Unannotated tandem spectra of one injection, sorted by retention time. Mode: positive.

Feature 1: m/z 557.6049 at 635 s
555.599 999
227.006 900
554.500 724
555.452 542
555.003 506
555.513 457
555.567 415
231.190 373
337.179 373
241.218 366
177.135 359
315.295 359
233.241 345
449.403 338
151.073 331
236.187 331
288.211 331
375.325 331
158.999 324
175.151 324
358.297 324
555.990 324
180.224 316
320.223 316
363.242 316
501.590 316
293.237 310
413.314 310

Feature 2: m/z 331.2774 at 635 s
224.210 999
288.204 965
255.219 864
265.035 745
233.165 711
151.147 661
281.262 643
271.221 627
220.169 593
177.130 576
275.192 576
251.228 525
329.313 525
196.120 406

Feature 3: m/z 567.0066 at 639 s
226.995 999
564.490 327
158.991 248
564.716 223
563.492 177
506.684 134
565.481 129
501.562 124
565.436 118
99.894 106
492.112 101
481.362 99
151.178 95
163.116 95
354.370 94
475.376 92
371.451 90
452.497 90
531.619 88
564.937 88
60.085 85
121.129 85
153.126 85
329.204 85
471.513 85
201.090 81
249.226 81
265.237 81

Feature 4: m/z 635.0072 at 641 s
226.995 999
225.118 179
158.993 141
362.992 122
264.170 119
571.620 109
159.966 94
449.427 78
558.477 78
632.689 77
190.160 75
159.015 74
236.172 74
401.384 72
571.525 72
137.158 67
297.187 67
438.960 67
476.539 66
496.670 66
551.551 66
389.059 64
360.303 63
362.240 63
501.592 63
615.561 63
144.099 61
169.078 61

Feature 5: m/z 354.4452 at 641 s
298.360 999
165.155 774
176.920 760
161.156 746
116.123 690
96.103 675
176.073 675
102.112 661
260.148 633
107.100 605
153.118 577
284.352 577
294.362 563
61.906 534
112.132 534
189.157 534
123.108 521
105.013 506
230.130 506
283.200 492
348.357 492
151.886 478
235.166 464
235.133 450
270.323 450
335.687 450
171.133 436
125.039 408

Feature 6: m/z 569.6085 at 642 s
226.990 999
158.991 604
233.156 200
567.574 200
123.063 189
551.501 176
567.366 176
137.098 167
377.225 167
238.161 162
338.263 156
502.570 156
567.465 156
567.425 148
209.191 145
269.140 143
278.185 140
295.062 140
123.139 137
227.980 137
461.351 135
534.438 135
296.212 132
566.688 132
191.213 129
433.214 129
317.226 126
361.193 126

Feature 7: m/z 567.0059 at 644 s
226.995 999
158.995 465
565.494 256
564.493 165
565.451 165
284.353 142
137.122 116
511.662 114
209.158 113
195.212 111
227.998 111
476.546 111
159.021 104
478.390 98
539.606 98
181.086 96
497.844 94
376.194 91
536.406 91
499.355 89
550.671 89
213.990 85
123.140 84
227.038 84
483.379 84
123.100 82
137.168 82
266.199 82

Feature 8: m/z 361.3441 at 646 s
158.996 999
361.339 850
162.098 649
305.224 649
251.189 612
125.082 600
179.176 600
345.277 600
359.328 575
227.003 562
217.158 550
333.238 537
301.162 525
275.211 512
235.172 500
265.151 500
326.226 487
133.103 474
257.190 474
270.234 462
274.300 462
105.050 449
197.111 449
243.175 449
278.201 437
207.153 425
291.243 425
162.938 400

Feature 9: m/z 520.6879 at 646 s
520.685 999
451.341 208
193.124 99
518.482 69
518.664 65
167.176 61
518.588 61
431.431 59
249.155 58
162.066 57
256.309 57
457.509 57
460.315 57
517.935 57
227.026 56
255.129 56
461.404 56
489.922 56
167.145 55
277.229 55
137.087 53
275.191 53
429.375 53
445.304 53
262.305 52
342.260 52
388.249 52
518.742 52

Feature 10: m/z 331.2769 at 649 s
130.093 999
132.107 903
181.111 883
193.134 826
205.848 807
275.215 807
179.140 787
329.349 768
133.012 749
273.212 730
109.118 711
145.133 711
99.096 576
141.154 576
271.202 576
271.225 557
263.172 519
139.154 211

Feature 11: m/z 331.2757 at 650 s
331.272 999
313.260 187
329.259 177
119.033 151
277.245 140
187.923 127
221.156 125
176.180 117
119.105 114
160.148 114
275.164 114
275.194 112
288.324 109
105.089 104
193.115 104
190.002 101
219.083 91
273.230 91
262.164 83
268.313 73
315.246 73
255.204 57
272.168 57

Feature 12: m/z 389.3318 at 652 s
389.330 999
387.316 173
331.251 133
387.371 95
249.150 80
119.108 76
125.041 76
208.210 76
256.116 76
278.116 76
149.051 73
295.207 73
167.179 71
127.099 70
133.016 68
150.093 68
150.124 68
193.119 68
252.175 65
289.178 65
305.271 65
191.221 61
345.323 60
261.232 56
180.028 55
386.453 55
231.173 53
275.163 53

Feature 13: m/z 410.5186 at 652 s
158.186 999
408.391 238
151.065 230
186.226 226
172.199 209
345.242 209
325.710 205
374.353 201
212.245 196
237.152 188
343.303 188
156.169 184
285.235 184
369.352 184
121.086 176
406.450 171
189.056 159
277.201 159
390.321 159
408.274 150
408.500 150
128.084 146
148.185 146
177.163 146
275.170 146
172.147 142
379.244 142
354.321 138

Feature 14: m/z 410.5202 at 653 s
158.184 999
136.085 466
201.174 385
128.142 351
207.243 344
137.092 338
371.236 338
181.121 324
343.301 324
363.256 324
338.413 317
353.190 317
275.186 310
123.065 304
172.201 304
225.121 304
215.260 290
253.147 283
149.121 277
270.341 270
360.254 270
112.140 263
235.188 263
378.361 263
346.678 257
237.155 250
273.153 243
186.223 236

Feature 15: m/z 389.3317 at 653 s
389.331 999
387.315 191
331.275 104
277.201 101
313.241 81
253.042 79
333.341 78
124.105 74
194.116 74
332.255 74
123.140 73
209.119 73
321.192 73
233.132 71
245.167 71
249.194 71
136.141 70
333.246 64
342.275 64
363.340 64
134.116 62
244.285 62
99.109 60
113.075 60
275.209 60
123.065 59
277.239 57
342.916 57

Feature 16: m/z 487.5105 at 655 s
485.446 999
485.493 849
431.329 724
485.256 707
485.372 683
401.416 666
429.342 624
455.373 525
485.422 516
108.076 449
471.453 441
485.440 441
263.144 433
140.111 416
249.157 416
372.291 416
125.113 408
248.840 408
387.369 399
419.399 399
305.236 391
349.304 391
373.306 391
123.104 383
416.373 383
165.130 375
194.084 366
233.160 366

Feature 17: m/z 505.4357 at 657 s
503.494 999
503.456 859
256.309 573
415.390 472
169.080 466
228.274 455
503.395 421
457.362 393
334.334 365
403.318 365
447.396 365
337.296 342
397.669 314
461.470 314
86.113 309
429.484 303
145.056 298
304.215 298
257.323 292
331.273 292
179.098 286
291.215 286
415.468 286
137.080 281
289.199 281
284.346 275
97.116 270
110.079 270

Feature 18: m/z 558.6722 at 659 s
555.999 999
158.998 979
226.994 897
525.450 897
557.010 806
216.963 754
555.565 734
556.487 561
556.540 561
123.103 550
345.312 550
273.221 541
443.253 541
285.093 530
325.116 530
440.433 530
445.374 530
450.215 530
309.237 520
309.296 520
423.309 510
469.507 510
500.566 510
330.906 500
535.430 500
123.064 490
403.236 479
207.139 469

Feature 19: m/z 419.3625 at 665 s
419.361 999
417.381 355
417.341 290
417.280 269
171.099 183
293.194 177
149.168 168
359.296 168
120.083 165
216.981 163
137.083 157
165.086 157
319.298 154
347.284 151
354.236 148
266.237 145
333.271 145
277.238 142
140.115 139
203.144 139
209.154 139
249.201 139
360.277 139
155.040 136
306.215 136
377.352 136
395.229 136
134.056 133

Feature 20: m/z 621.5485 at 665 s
621.547 999
483.383 320
520.697 284
619.494 280
319.256 250
158.994 234
619.556 231
619.522 221
226.996 214
194.123 191
551.297 185
577.479 185
173.178 181
351.282 178
363.292 178
618.612 178
219.106 171
365.351 171
189.089 168
618.695 165
217.121 162
282.235 162
494.668 162
221.158 152
448.468 152
552.883 152
567.572 152
157.153 148

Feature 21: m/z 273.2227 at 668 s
273.219 999
137.120 400
146.149 358
107.107 350
184.147 250
167.189 208

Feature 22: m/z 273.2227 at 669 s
273.222 999
148.154 531
104.043 489
87.077 468
131.110 468
105.099 414
244.221 393
106.109 372
160.140 372
121.122 361
176.177 319
217.125 287

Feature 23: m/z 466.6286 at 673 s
464.406 999
463.407 842
285.170 638
463.877 638
109.123 626
191.148 626
247.230 614
209.169 602
321.202 590
295.223 578
291.222 566
293.304 566
348.203 566
249.278 541
308.247 541
204.156 529
237.166 529
217.087 505
246.132 505
313.018 505
385.301 505
179.108 493
109.088 481
116.092 481
149.170 481
367.220 481
139.132 469
355.239 469

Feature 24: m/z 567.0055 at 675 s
226.997 999
158.996 785
565.482 283
564.483 237
563.483 117
564.714 110
439.375 99
121.128 95
267.322 89
325.118 87
362.993 85
525.965 85
128.971 82
237.152 80
181.124 79
466.389 77
215.169 74
253.185 74
511.616 74
111.065 72
247.153 72
510.661 72
235.191 71
362.324 71
227.996 69
285.353 69
336.394 69
362.275 69

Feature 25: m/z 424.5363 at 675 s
172.204 999
256.314 919
155.067 430
198.223 408
167.120 379
219.108 365
228.278 365
235.203 357
295.225 357
313.259 350
193.120 335
310.363 335
102.120 328
287.202 328
183.096 321
244.273 321
338.269 321
184.070 314
185.146 314
239.173 314
365.400 314
272.232 306
119.116 299
123.068 299
181.116 299
387.307 292
164.110 284
175.145 284

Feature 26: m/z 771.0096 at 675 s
226.999 999
431.003 575
362.999 504
294.998 348
108.102 274
767.677 265
424.356 227
281.159 215
767.892 212
235.172 192
768.793 192
354.245 189
767.804 180
767.837 180
711.794 177
169.084 171
709.792 165
158.998 156
768.750 156
175.184 150
567.022 147
657.723 147
767.822 147
301.247 144
417.357 144
639.752 144
80.034 141
279.141 141

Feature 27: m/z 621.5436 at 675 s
621.547 999
483.386 574
226.996 494
619.524 482
619.560 477
216.974 459
619.607 396
438.370 344
107.107 333
252.223 333
441.250 327
351.245 321
375.089 321
103.126 316
183.104 316
320.237 310
397.301 299
405.456 299
334.367 287
553.598 281
618.627 281
204.138 276
217.203 276
158.992 270
522.665 270
253.198 264
255.728 264
361.347 264

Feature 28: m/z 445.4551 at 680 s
443.433 999
443.403 583
399.304 497
443.331 497
400.314 484
359.293 478
387.355 441
358.216 422
359.370 391
429.367 360
263.183 341
375.275 341
106.971 329
235.215 317
333.326 317
390.324 310
215.163 304
386.304 304
387.470 298
107.974 292
165.126 286
291.283 286
308.216 286
375.315 286
388.202 286
389.271 286
131.102 279
225.156 279

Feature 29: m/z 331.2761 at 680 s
273.162 999
135.110 905
200.927 905
137.095 754
122.061 735
260.190 735
273.208 735
329.270 735
161.167 697
119.119 659
265.191 641
205.090 603
229.182 603
202.150 566
268.318 547
314.242 547
258.079 509
215.171 471
329.132 471
203.114 358
312.301 207

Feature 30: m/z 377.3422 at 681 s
375.329 999
375.372 596
277.208 385
263.219 341
237.176 335
269.216 329
112.892 316
123.145 316
375.421 316
247.196 292
139.107 285
235.169 285
193.127 279
221.166 279
305.897 279
375.285 279
107.105 273
123.079 273
177.124 273
319.270 273
233.186 267
292.283 267
155.142 261
316.366 261
375.256 242
241.162 236
319.056 236
319.212 230

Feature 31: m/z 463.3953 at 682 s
463.396 999
461.375 433
461.415 258
401.381 211
443.436 198
249.238 193
260.189 189
123.068 146
397.398 126
403.363 126
307.219 123
461.293 123
375.312 119
140.104 115
235.183 115
461.503 115
308.225 108
328.033 105
239.217 103
349.234 103
349.312 103
363.251 103
230.270 101
461.307 101
74.038 99
134.066 99
233.160 99
289.206 99

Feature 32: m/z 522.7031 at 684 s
522.703 999
520.692 490
127.137 33
519.465 30
146.894 27
235.179 27
252.179 27
520.427 27
335.281 26
431.488 26
482.451 26
362.388 25
395.735 25
374.788 24
519.450 24
191.141 24
328.150 24
377.328 24
397.067 24
420.339 24
191.224 23
253.096 23
331.212 23
440.410 23
460.475 23
492.656 23
193.236 22
325.261 22

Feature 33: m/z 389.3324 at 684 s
389.331 999
255.206 147
223.139 135
387.314 118
221.161 116
228.996 112
163.145 110
125.047 108
179.025 108
178.137 102
303.288 97
331.271 95
203.149 93
243.173 93
163.100 91
371.290 91
346.312 87
373.299 87
187.071 83
259.184 83
274.160 83
287.229 83
358.300 83
387.278 83
107.093 81
251.187 81
261.232 81
261.197 79

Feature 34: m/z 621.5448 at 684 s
621.546 999
619.524 470
520.682 430
483.375 402
619.611 294
279.249 289
385.261 271
151.192 253
522.419 244
583.510 244
319.298 240
177.147 235
284.352 235
216.969 230
257.111 230
521.687 230
226.997 226
321.271 226
482.368 226
423.274 217
445.496 217
503.080 217
619.464 217
209.153 212
293.261 212
297.340 212
138.103 208
279.183 203

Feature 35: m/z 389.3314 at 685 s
389.333 999
387.320 176
179.023 116
319.267 85
324.303 78
211.890 72
345.257 72
329.236 69
359.250 69
285.234 68
255.158 66
347.283 66
361.249 66
160.158 65
287.201 63
331.334 63
278.876 62
387.374 62
103.975 60
178.101 59
260.258 59
272.196 59
107.108 57
203.148 57
321.285 57
340.829 57
221.898 56
308.237 56

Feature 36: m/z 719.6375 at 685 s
719.642 999
243.992 510
242.976 425
717.674 366
663.597 332
226.998 302
311.993 280
471.315 255
293.267 234
278.209 225
297.235 221
641.068 221
649.501 221
123.102 217
191.223 217
388.828 217
717.889 217
271.041 213
281.151 208
351.166 208
173.195 204
328.222 204
390.310 204
479.439 204
274.236 200
245.169 196
403.294 196
681.702 196

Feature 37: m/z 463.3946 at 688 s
461.430 999
461.381 842
461.465 703
122.125 599
226.999 556
277.207 538
125.971 512
428.229 504
322.245 486
368.111 486
113.038 478
251.180 469
461.317 469
223.148 460
353.251 460
393.292 460
137.016 452
302.249 452
252.147 434
395.285 434
403.337 434
373.280 417
275.228 408
193.133 400
307.270 400
195.137 391
249.191 391
250.252 391

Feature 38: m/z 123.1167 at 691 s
106.091 999
107.097 830
121.114 711
105.073 381
99.946 372
123.120 364
120.111 347
104.075 339

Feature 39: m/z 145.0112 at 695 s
103.977 999
131.991 719
121.989 446
105.977 399
133.992 291
132.993 280
123.991 202
134.059 131
106.027 89
122.121 48

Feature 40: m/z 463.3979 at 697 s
461.417 999
461.371 859
443.444 649
263.213 541
461.470 509
111.069 324
123.079 324
361.335 318
405.315 305
460.390 305
460.907 305
207.150 293
120.107 286
349.236 280
460.352 280
109.129 267
251.197 267
329.210 267
332.262 267
349.306 267
395.293 267
407.373 267
254.122 261
345.314 261
166.129 255
227.008 255
313.272 255
328.099 255

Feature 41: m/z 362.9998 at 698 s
361.349 999
158.998 711
361.305 306
361.259 153
305.240 110
183.144 108
195.138 106
247.178 106
307.306 106
302.208 102
123.070 100
275.216 98
205.125 96
360.444 96
303.290 94
179.145 92
199.143 90
227.000 90
210.029 88
361.064 86
347.258 84
361.205 82
213.197 78
319.195 78
249.170 76
305.275 76
360.709 76
207.146 74

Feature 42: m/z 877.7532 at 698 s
215.171 999
217.151 385
213.154 140
216.176 122
218.261 107
212.167 83
685.557 81
381.229 78
875.867 69
431.023 66
295.000 61
540.949 61
363.016 60
380.351 59
663.605 59
677.025 57
209.810 54
227.002 53
215.128 52
321.272 52
484.400 50
215.138 48
465.029 48
493.392 48
285.212 45
211.176 44
607.507 44
172.183 43

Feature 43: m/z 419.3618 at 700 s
419.363 999
417.343 297
207.176 219
293.198 152
417.389 128
333.240 124
372.322 120
112.082 114
122.117 112
319.289 106
362.319 104
261.196 100
247.155 96
255.218 94
273.157 94
276.205 94
153.118 92
123.066 90
213.056 90
291.287 90
294.210 88
187.114 86
289.241 86
363.260 86
373.386 86
226.999 84
265.200 84
107.067 82

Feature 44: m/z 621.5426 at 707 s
621.539 999
226.996 470
619.505 255
559.537 216
216.965 188
522.696 180
619.537 177
483.374 174
167.111 169
279.223 155
619.609 155
284.355 149
619.924 149
126.119 144
143.131 144
325.240 144
81.921 141
304.218 141
399.319 138
154.124 136
219.233 136
307.217 136
339.042 136
375.307 136
277.161 133
386.305 133
421.049 133
215.126 127

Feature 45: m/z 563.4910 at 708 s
226.995 999
158.995 530
563.487 469
561.488 238
560.537 187
420.964 144
561.557 142
561.475 140
515.464 135
277.224 121
561.386 116
361.231 110
560.629 110
169.085 103
284.350 103
461.407 100
227.998 94
533.432 94
561.629 94
242.292 92
291.142 92
319.331 92
458.526 92
517.549 92
444.443 89
548.706 89
234.244 85
495.370 85

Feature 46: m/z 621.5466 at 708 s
621.541 999
520.708 601
618.550 580
216.965 503
271.026 489
520.676 447
619.512 447
618.692 433
279.313 412
226.995 398
407.198 384
445.345 384
483.379 384
277.195 377
390.259 377
352.962 370
362.984 363
125.131 356
253.190 356
348.364 349
587.503 349
95.107 342
158.994 342
379.234 342
451.341 342
391.279 335
586.447 335
587.329 335

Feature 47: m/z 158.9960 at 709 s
145.104 999
116.083 321
118.090 306
130.084 292
129.089 270
120.106 255
117.075 248
130.000 109

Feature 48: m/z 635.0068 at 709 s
226.994 999
158.995 240
294.994 115
362.996 96
363.317 84
227.997 74
631.584 74
632.601 68
175.161 65
377.306 65
503.503 61
319.284 60
176.074 59
311.212 59
545.390 59
123.064 53
154.033 53
497.487 53
283.318 51
406.422 51
335.318 50
533.569 50
181.155 49
243.992 49
249.097 49
285.188 49
321.226 49
417.451 49

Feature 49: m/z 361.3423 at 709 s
359.267 999
361.341 820
205.092 692
90.993 615
195.100 615
227.067 615
191.016 602
331.309 602
123.061 589
158.995 589
153.120 577
173.078 577
250.119 577
191.128 564
118.018 500
139.102 500
179.012 487
248.159 487
300.036 487
301.192 487
273.235 474
331.183 474
299.212 461
345.268 436
341.278 423
233.102 384
317.270 371
165.122 359

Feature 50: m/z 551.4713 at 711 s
549.455 999
483.372 792
548.468 686
482.363 579
506.653 546
256.314 540
284.348 493
481.354 420
123.110 400
226.992 393
489.429 373
151.175 346
211.190 346
477.368 346
209.116 340
259.189 340
375.257 340
177.123 333
158.083 326
45.053 313
227.084 306
134.130 300
221.151 300
265.223 300
266.232 300
192.108 293
217.159 293
305.238 293

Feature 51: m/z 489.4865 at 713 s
487.475 999
487.516 848
261.237 519
401.388 500
430.444 493
487.419 453
301.278 434
327.857 381
333.289 368
486.590 368
486.522 361
139.106 355
280.190 355
423.322 348
349.313 342
377.268 342
399.290 342
415.329 335
285.129 329
399.321 329
207.107 322
219.104 315
222.170 315
195.112 302
278.247 302
389.381 302
433.307 302
149.173 296

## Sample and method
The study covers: Acropora, Porites
Acquired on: maXis
Setting: Malden island
Extract: 70% methanol
Material: coral or algae tissue disc
Transect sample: B
Method: maXis qTOF positive mode
Data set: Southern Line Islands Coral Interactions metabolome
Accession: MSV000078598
